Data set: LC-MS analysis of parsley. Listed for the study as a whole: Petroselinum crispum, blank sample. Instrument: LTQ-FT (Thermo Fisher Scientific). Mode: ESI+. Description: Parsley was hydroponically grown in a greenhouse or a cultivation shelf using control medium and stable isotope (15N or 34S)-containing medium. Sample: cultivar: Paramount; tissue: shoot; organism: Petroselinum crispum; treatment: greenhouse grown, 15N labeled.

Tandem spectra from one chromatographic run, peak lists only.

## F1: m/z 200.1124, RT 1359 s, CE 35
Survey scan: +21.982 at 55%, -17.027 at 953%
84.057 12
86.010 13
93.057 11
98.984 11
100.027 17
152.155 14
153.168 9
154.163 19
158.980 66
164.032 11
172.187 20
182.070 87
183.011 100
184.005 12

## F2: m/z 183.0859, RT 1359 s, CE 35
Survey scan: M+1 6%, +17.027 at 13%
68.991 3
129.042 7
136.946 8
141.879 7
146.931 38
165.036 100

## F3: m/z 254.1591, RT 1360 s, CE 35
149.994 5
151.132 4
152.028 2
172.057 3
182.078 5
183.112 3
209.034 3
210.244 4
212.772 2
219.006 87
226.154 3
236.076 59
236.812 100

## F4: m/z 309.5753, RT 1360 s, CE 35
130.138 9
130.949 100
132.943 7
177.066 13
199.063 5
203.042 16
220.925 17
228.004 7
244.911 42
262.964 45
271.921 30
277.928 45
291.027 19
301.158 69

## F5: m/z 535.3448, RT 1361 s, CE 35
248.880 3
265.043 2
267.054 10
281.103 49
298.772 4
470.734 5
516.903 5
519.265 100

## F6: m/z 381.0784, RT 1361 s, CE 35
200.793 53
219.084 23
249.175 20
282.951 18
291.170 10
293.060 10
321.349 12
335.082 11
337.256 14
339.851 16
344.923 28
351.001 18
363.029 100
365.660 22

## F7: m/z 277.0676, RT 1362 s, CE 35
154.984 4
187.016 4
188.936 6
213.152 2
217.101 6
231.150 12
235.214 100
241.238 3
249.077 4
258.259 4
259.161 20

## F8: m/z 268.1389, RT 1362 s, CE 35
145.132 11
168.206 10
181.828 40
184.060 9
208.990 46
214.924 8
222.169 36
223.070 29
225.195 14
227.040 13
232.249 15
250.297 100
251.077 31
253.202 19

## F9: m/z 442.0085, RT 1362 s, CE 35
260.882 21
269.140 14
272.068 25
301.180 27
336.044 16
337.152 79
368.073 22
378.461 15
385.791 29
395.261 59
396.062 100
398.083 15
413.184 14
424.299 46

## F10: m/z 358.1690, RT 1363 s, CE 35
178.022 6
179.080 5
195.963 7
253.734 2
286.147 2
295.084 4
334.975 2
340.362 100

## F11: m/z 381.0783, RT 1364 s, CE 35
172.973 11
201.088 62
218.994 28
249.042 42
263.088 15
267.139 17
317.014 13
321.129 15
334.822 27
337.223 61
345.258 26
351.134 18
352.859 15
363.093 100

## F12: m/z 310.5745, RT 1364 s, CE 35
129.986 4
131.054 94
132.068 7
163.044 5
179.954 6
181.056 20
245.111 34
262.966 4
265.056 3
272.148 49
278.147 54
292.157 3
301.127 100
302.276 3

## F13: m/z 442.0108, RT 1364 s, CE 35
219.189 8
322.060 9
337.400 14
348.926 15
351.892 19
368.024 13
370.285 12
378.163 9
380.033 10
394.863 18
395.939 100
407.046 10
423.106 23
424.120 38

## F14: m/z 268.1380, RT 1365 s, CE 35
135.010 15
139.969 6
149.115 7
150.051 20
181.998 16
195.128 8
209.028 29
222.180 22
223.134 25
227.197 12
233.099 6
250.009 100
250.969 46
251.956 8

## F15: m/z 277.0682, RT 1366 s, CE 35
129.157 3
154.955 3
187.014 3
189.041 9
201.051 5
217.030 6
221.010 3
231.084 7
235.111 100
245.043 2
248.969 5
259.108 29

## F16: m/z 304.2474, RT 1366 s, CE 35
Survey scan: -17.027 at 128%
141.111 15
200.032 16
201.817 8
202.998 8
211.865 11
214.139 24
222.880 8
240.933 10
244.179 10
257.898 30
258.980 24
286.123 93
286.821 100
295.042 20

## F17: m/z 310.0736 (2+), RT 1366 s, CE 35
130.955 98
180.979 16
245.028 27
272.164 39
278.123 52
292.168 5
301.140 89
359.126 100
360.204 10
413.100 9
488.203 7
489.138 57
490.115 9
543.034 16

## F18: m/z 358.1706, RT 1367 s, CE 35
101.982 29
150.979 31
160.135 45
178.139 23
196.033 88
205.955 24
227.930 35
295.183 44
298.350 33
300.144 24
312.204 41
328.074 20
339.810 100
344.260 23

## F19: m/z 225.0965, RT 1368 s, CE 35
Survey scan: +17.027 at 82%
86.986 4
119.021 6
120.911 4
138.909 2
147.017 2
160.915 4
165.059 2
179.007 5
189.057 2
197.076 3
206.957 100
209.084 9

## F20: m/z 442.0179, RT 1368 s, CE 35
147.042 17
288.199 17
294.096 18
313.256 16
322.198 18
336.146 18
337.179 20
337.799 20
367.156 16
370.045 17
377.967 23
396.079 100
423.177 23
424.129 15

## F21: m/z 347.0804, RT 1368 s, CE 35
227.065 3
271.049 39
283.042 2
301.112 2
329.102 100
330.078 3

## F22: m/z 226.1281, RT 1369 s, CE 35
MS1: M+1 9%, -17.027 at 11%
120.969 4
136.968 3
153.069 3
163.098 5
163.826 3
165.042 3
167.012 5
169.111 11
180.946 77
183.003 4
191.075 7
199.050 6
208.985 100
209.974 48

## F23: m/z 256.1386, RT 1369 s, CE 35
123.904 11
130.045 43
147.178 8
160.896 9
172.079 11
181.984 9
211.039 10
212.065 10
220.139 11
220.897 9
228.070 10
232.846 10
238.064 100
239.043 66

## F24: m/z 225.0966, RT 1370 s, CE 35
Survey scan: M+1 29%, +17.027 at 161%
86.948 4
118.871 7
120.917 5
136.856 3
146.920 2
160.946 6
164.994 2
179.086 4
180.929 2
189.021 4
197.011 5
206.941 100
209.106 9

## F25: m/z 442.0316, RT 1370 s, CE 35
265.022 19
292.961 37
311.283 24
316.286 25
320.090 30
322.205 100
335.184 19
338.202 60
352.202 35
370.040 89
396.218 43
411.877 20
424.211 61
425.023 40

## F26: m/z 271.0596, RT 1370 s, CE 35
152.970 20
162.977 3
187.164 3
203.059 100
210.978 5
214.939 3
225.082 12
226.960 5
229.005 13
230.038 5
235.213 3
243.005 7
253.196 37
271.056 61

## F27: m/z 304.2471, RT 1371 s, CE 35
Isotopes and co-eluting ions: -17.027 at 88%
162.994 15
175.212 8
198.081 8
199.110 13
200.086 9
203.104 9
214.177 17
222.859 11
243.917 9
258.170 18
263.003 35
281.127 11
285.922 43
286.909 100

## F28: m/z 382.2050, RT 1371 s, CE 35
137.087 13
218.972 12
250.006 54
253.265 18
270.186 15
292.930 15
299.993 16
335.964 16
337.143 22
338.058 19
341.265 16
347.185 56
364.311 100
368.004 15

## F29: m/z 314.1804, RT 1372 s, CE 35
107.066 24
135.054 10
209.099 16
210.058 29
224.066 56
268.046 13
269.123 32
271.173 20
272.056 9
278.864 37
296.101 100
297.120 34
300.087 19
304.859 12

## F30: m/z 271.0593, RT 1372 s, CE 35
120.986 3
124.878 3
146.968 5
153.006 25
191.120 3
193.126 4
203.052 100
225.103 10
227.058 3
229.035 14
230.030 3
241.174 3
243.141 7
253.070 32

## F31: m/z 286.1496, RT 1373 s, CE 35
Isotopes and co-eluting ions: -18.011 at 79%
123.997 15
211.956 10
225.058 18
226.134 17
239.120 14
240.080 35
242.022 15
243.278 18
244.150 12
267.086 14
268.231 100
269.087 49
270.983 32
277.346 14

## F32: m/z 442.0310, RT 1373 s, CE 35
277.944 16
283.871 4
294.050 10
299.947 5
309.979 6
322.053 100
335.267 6
338.117 6
352.073 19
370.023 40
376.153 7
396.042 70
405.984 4
423.801 9

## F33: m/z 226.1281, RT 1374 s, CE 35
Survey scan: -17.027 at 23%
119.968 6
145.030 8
162.080 11
162.990 100
180.140 31
181.106 9
182.043 8
184.922 14
190.053 4
190.947 6
196.025 5
196.928 8
197.946 10
210.215 9

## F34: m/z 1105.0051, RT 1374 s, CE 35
791.928 100

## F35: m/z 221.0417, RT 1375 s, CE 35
105.013 29
120.991 10
121.950 27
123.032 53
133.013 7
160.966 17
162.926 7
175.026 37
177.062 13
179.091 13
185.158 8
191.099 11
192.961 100
202.970 86

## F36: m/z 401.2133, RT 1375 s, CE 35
132.989 100
170.975 4
215.035 5
221.217 3
224.995 5
269.123 4
281.044 4
291.106 3
296.278 3
320.900 2
338.925 4
354.989 3
383.054 8
385.220 3

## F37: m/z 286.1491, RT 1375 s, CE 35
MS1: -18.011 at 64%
106.865 14
169.089 15
198.016 13
202.161 9
211.211 9
217.146 10
225.128 33
239.938 16
240.789 15
241.865 9
242.805 29
268.255 100
269.044 69
271.252 9

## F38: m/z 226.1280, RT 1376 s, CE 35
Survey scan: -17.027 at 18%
163.003 10
180.014 2
208.130 21
208.869 100

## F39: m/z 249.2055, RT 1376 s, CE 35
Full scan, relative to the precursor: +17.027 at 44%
100.956 10
114.914 37
116.896 13
159.068 3
161.090 3
173.094 100
174.939 10
187.184 2
188.978 6
191.147 2
193.162 7
203.165 4
220.967 4
230.938 40

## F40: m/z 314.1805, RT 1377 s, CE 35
106.943 46
134.931 15
182.970 6
184.038 8
209.794 16
224.057 7
224.915 7
268.143 10
268.980 36
271.143 17
278.954 43
296.244 100
297.134 15
300.227 33

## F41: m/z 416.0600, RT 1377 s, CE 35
132.966 26
217.152 30
253.144 59
254.130 42
293.034 25
296.061 100
319.961 73
326.142 52
327.791 62
344.987 38
380.400 38
381.205 28
397.374 46
398.433 50

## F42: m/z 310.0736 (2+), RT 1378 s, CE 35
130.047 6
131.049 94
179.952 8
181.001 7
244.978 30
272.042 43
278.013 62
301.035 100
358.081 17
359.104 96
413.230 9
488.047 17
489.169 64
543.118 17

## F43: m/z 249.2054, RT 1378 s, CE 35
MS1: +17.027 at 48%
100.858 4
114.898 31
116.917 11
134.885 4
172.945 100
174.897 6
187.122 3
189.081 4
193.225 3
203.051 9
221.022 3
231.063 40

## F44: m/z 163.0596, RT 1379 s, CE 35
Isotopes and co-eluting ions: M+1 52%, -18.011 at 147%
60.889 3
84.871 4
88.937 4
91.021 2
103.008 18
104.939 3
106.963 14
114.953 4
116.936 46
121.010 34
126.977 7
134.968 14
145.002 100

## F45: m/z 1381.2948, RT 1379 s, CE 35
1257.603 100

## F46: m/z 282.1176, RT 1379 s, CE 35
169.857 15
173.883 22
183.105 8
199.838 65
201.081 32
218.021 20
221.893 11
225.979 10
235.924 34
245.237 12
250.998 24
263.983 100
266.110 65
267.148 33

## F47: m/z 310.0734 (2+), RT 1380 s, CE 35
130.964 86
179.959 9
181.119 7
244.935 34
272.005 45
277.959 45
292.000 10
300.996 100
358.092 18
359.066 97
413.099 10
488.278 19
489.136 54
543.200 15

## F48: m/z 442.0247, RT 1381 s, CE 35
204.194 4
216.146 4
247.057 4
270.034 6
293.886 7
322.016 100
336.348 5
350.830 6
352.052 9
370.043 10
383.268 5
396.067 47
423.293 24
424.098 11

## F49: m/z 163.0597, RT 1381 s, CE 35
60.891 2
84.958 3
88.937 4
102.996 11
105.015 4
106.928 15
114.934 3
116.857 41
119.075 2
120.952 31
126.911 5
130.987 3
134.918 13
144.962 100

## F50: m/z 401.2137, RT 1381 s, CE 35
133.081 100
170.996 8
203.038 3
221.157 7
230.819 3
269.164 4
309.771 7
311.933 4
320.246 5
326.974 3
355.105 4
373.089 4
382.950 21
383.910 3

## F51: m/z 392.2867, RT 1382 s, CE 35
148.890 100
149.955 38
166.944 15
260.972 13
261.827 8
278.911 18
280.047 22
301.691 12
333.241 5
345.696 6
347.348 5
348.124 5
374.084 16
378.400 4

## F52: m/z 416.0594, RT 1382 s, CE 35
132.988 7
197.917 3
235.067 4
251.989 30
254.188 3
277.983 5
290.061 13
296.112 100
320.023 23
323.269 3
326.114 50
328.105 12
370.305 4
398.246 5

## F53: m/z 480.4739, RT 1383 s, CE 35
310.025 28
318.964 40
334.191 15
337.088 24
347.073 18
347.937 14
384.022 19
390.295 13
398.137 17
433.516 18
435.194 13
437.095 14
462.091 100
463.181 50

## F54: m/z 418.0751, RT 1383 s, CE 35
181.892 3
199.915 29
235.873 18
253.999 100
279.998 30
292.002 41
296.031 12
304.086 8
322.093 87
355.970 3
371.713 3
400.374 5
401.153 5

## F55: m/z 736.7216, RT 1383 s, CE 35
470.997 100
552.895 79
563.041 51

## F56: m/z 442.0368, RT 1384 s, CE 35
204.159 16
281.105 20
291.336 22
301.180 21
313.255 35
319.039 13
322.246 37
333.137 25
338.124 13
338.981 21
352.069 22
370.171 41
396.037 100
423.703 61

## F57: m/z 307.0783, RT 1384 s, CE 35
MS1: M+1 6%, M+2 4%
130.882 6
145.139 19
149.051 8
172.827 12
175.084 18
187.229 10
188.932 5
201.074 9
246.945 13
253.128 7
261.025 39
270.893 13
279.175 7
289.071 100

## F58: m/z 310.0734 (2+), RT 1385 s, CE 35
130.933 16
162.948 22
166.998 5
180.951 100
189.024 6
234.996 17
245.379 5
278.589 12
293.068 17
301.677 17
359.079 9
360.086 8
361.128 5
490.174 7

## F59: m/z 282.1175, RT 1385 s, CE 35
164.051 2
170.032 5
173.857 35
177.821 2
192.051 2
199.906 100
201.059 4
217.754 9
235.843 26
251.783 2
263.897 12
266.055 5

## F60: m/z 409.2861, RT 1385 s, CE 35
247.078 100
278.950 11
293.203 11
330.916 12
333.221 14
347.069 15
349.049 19
350.162 22
363.283 13
365.286 12
367.432 18
379.258 24
391.199 74
398.312 22

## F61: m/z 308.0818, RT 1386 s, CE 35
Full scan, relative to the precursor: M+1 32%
159.834 10
178.965 11
197.953 57
205.880 81
215.967 9
218.240 16
225.791 7
243.898 60
249.045 7
261.816 100
271.740 7
281.122 10
290.028 52
299.309 12

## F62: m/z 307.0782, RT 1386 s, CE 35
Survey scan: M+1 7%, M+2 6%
127.007 4
132.051 3
134.945 5
145.000 12
174.955 15
211.015 4
216.878 3
247.013 4
261.051 16
266.043 9
271.323 6
277.113 8
288.932 100
292.283 4

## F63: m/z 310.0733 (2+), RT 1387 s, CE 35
130.944 16
162.962 26
180.941 100
189.041 6
235.035 17
272.508 6
278.649 13
293.080 17
301.720 20
359.076 10
360.098 7
361.150 7
490.128 6
491.087 4

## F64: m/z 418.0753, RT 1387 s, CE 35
170.016 9
173.932 6
199.942 20
235.777 20
253.899 100
280.003 13
286.013 8
291.895 28
322.120 43
357.078 7
358.247 6
371.887 10
374.014 7
400.264 11

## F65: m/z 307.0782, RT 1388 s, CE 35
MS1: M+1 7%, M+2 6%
126.949 17
130.046 21
130.994 83
165.015 9
177.101 23
181.138 9
202.933 22
221.004 11
242.972 10
245.149 14
262.896 73
273.331 17
281.010 15
291.049 100

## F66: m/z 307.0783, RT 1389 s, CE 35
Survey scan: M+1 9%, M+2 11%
173.940 11
176.001 11
179.105 17
197.871 78
202.006 12
206.002 58
243.946 47
247.949 9
261.893 58
272.255 15
284.788 9
289.166 18
290.235 100
290.990 22

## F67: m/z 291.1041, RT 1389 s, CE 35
128.899 46
185.037 15
187.088 5
192.987 7
201.059 7
207.264 7
231.170 12
232.229 6
245.131 100
247.047 5
248.882 7
255.033 9
262.871 6
273.173 55

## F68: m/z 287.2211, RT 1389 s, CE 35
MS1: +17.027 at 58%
124.921 90
143.020 18
154.973 18
174.801 10
203.031 100
215.065 9
223.015 20
225.034 48
226.911 13
229.056 10
241.002 20
259.277 11
269.199 99
270.049 42

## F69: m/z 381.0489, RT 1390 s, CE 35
200.877 37
240.946 25
249.075 37
264.266 44
265.192 23
296.285 27
314.115 18
335.104 51
337.194 52
338.109 42
344.298 19
350.938 19
363.012 100
372.190 27

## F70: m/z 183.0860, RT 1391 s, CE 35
98.978 2
110.933 2
129.009 7
137.035 6
141.959 9
146.997 46
164.958 100

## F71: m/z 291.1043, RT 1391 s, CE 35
128.955 34
133.142 4
153.054 6
177.069 8
185.045 12
192.981 9
200.984 7
216.958 4
218.076 3
231.086 13
245.083 100
249.725 10
255.029 7
272.982 58

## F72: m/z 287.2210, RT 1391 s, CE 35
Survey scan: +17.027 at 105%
125.025 81
143.084 10
155.056 29
187.058 10
199.026 10
202.988 99
222.955 9
225.032 37
226.982 11
243.076 9
245.081 12
269.188 100
270.082 31
270.919 10

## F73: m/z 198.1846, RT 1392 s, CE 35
78.918 25
81.012 48
82.895 100
92.927 43
94.951 46
97.038 85
100.043 39
107.023 58
111.063 29
114.027 33
121.056 60
128.156 30
163.097 22
179.953 63

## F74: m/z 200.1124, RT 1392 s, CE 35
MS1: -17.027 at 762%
68.900 5
82.906 6
88.008 8
95.051 12
102.117 5
153.909 12
155.053 21
156.166 6
158.008 7
158.893 92
181.134 7
182.104 77
183.059 100
188.200 5

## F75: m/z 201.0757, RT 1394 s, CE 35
110.981 4
123.097 3
128.914 5
140.962 2
152.989 4
155.034 8
159.124 4
159.904 18
164.992 9
173.196 3
182.968 100

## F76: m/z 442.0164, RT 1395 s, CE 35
157.189 25
231.052 14
280.231 17
293.228 28
322.223 21
335.060 23
361.087 20
367.802 20
370.162 44
379.937 20
405.133 27
406.123 14
423.331 100
424.238 14

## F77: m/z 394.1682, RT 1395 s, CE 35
137.114 22
147.065 33
179.036 66
196.932 100
234.127 4
311.082 12
322.927 4
335.102 6
348.077 10
348.937 5
349.802 5
358.190 6
364.033 10
375.886 6

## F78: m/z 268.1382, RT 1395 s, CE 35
134.823 17
142.179 10
170.996 11
183.958 22
212.188 19
221.912 67
222.782 28
227.031 16
231.986 15
232.831 16
239.203 14
240.232 11
249.977 63
250.984 100

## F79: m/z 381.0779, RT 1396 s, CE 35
201.046 77
207.074 9
219.014 45
249.088 31
291.012 23
297.285 10
316.361 12
319.054 38
322.164 15
335.276 20
337.250 65
345.199 12
353.248 15
363.138 100

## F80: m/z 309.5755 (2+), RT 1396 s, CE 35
130.959 100
176.975 28
180.086 19
244.750 57
271.898 48
277.988 58
290.986 38
300.533 41
301.136 77
358.098 42
359.128 96
385.038 15
488.180 27
489.126 69

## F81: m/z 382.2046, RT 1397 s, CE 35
137.023 44
176.033 23
220.110 29
293.157 84
294.086 21
306.928 24
322.745 33
327.905 30
336.014 91
338.087 33
346.938 24
354.254 23
363.846 100
365.175 33

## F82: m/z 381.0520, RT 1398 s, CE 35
201.086 10
219.029 31
263.286 12
275.081 11
317.038 20
320.992 13
321.874 20
327.279 14
334.281 36
335.034 31
337.068 25
340.018 13
351.202 20
362.927 100

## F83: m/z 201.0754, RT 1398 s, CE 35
110.937 3
123.053 2
128.938 6
141.005 3
152.931 5
155.018 9
158.928 3
159.971 16
165.033 8
173.041 5
183.021 100

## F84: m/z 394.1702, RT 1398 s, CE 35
118.901 4
136.985 14
147.057 23
150.030 5
179.072 67
196.970 100
213.977 3
310.993 4
323.062 5
340.952 5
348.184 8
358.964 8
364.131 11
375.889 7

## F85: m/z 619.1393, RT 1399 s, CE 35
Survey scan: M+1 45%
359.131 81
360.217 2
413.074 3
471.224 8
489.221 100
601.253 21

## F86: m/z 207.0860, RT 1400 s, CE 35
88.919 18
118.980 5
127.034 7
128.966 9
132.973 47
135.065 6
145.040 24
146.910 12
151.104 77
161.049 27
165.143 5
171.016 20
179.006 8
189.023 100

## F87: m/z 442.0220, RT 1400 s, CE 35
145.062 12
229.278 15
293.066 20
308.158 16
308.844 16
318.282 51
335.120 26
336.372 33
354.069 16
367.730 16
369.996 100
378.142 28
395.735 44
424.137 93

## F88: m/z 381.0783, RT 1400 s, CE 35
195.179 14
201.133 63
219.169 31
248.749 27
253.070 18
263.129 15
274.783 11
319.081 39
321.806 18
333.992 10
335.051 85
345.100 27
362.911 100
364.866 20

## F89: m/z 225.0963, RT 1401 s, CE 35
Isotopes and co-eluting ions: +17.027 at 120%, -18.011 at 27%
86.889 3
118.948 4
121.010 5
146.903 3
160.959 4
164.991 5
179.104 6
183.868 5
189.101 3
197.033 10
206.964 100
209.133 14
211.021 2

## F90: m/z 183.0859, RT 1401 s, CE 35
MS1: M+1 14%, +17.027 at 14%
124.020 2
129.867 5
138.075 15
139.972 2
141.907 6
142.855 10
148.055 28
155.857 3
165.925 100
175.078 4

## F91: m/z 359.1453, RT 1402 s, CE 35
131.021 3
133.122 4
148.974 14
151.187 4
161.179 7
178.992 75
197.089 100
299.158 7
314.350 3
331.106 2
339.824 3
341.383 16
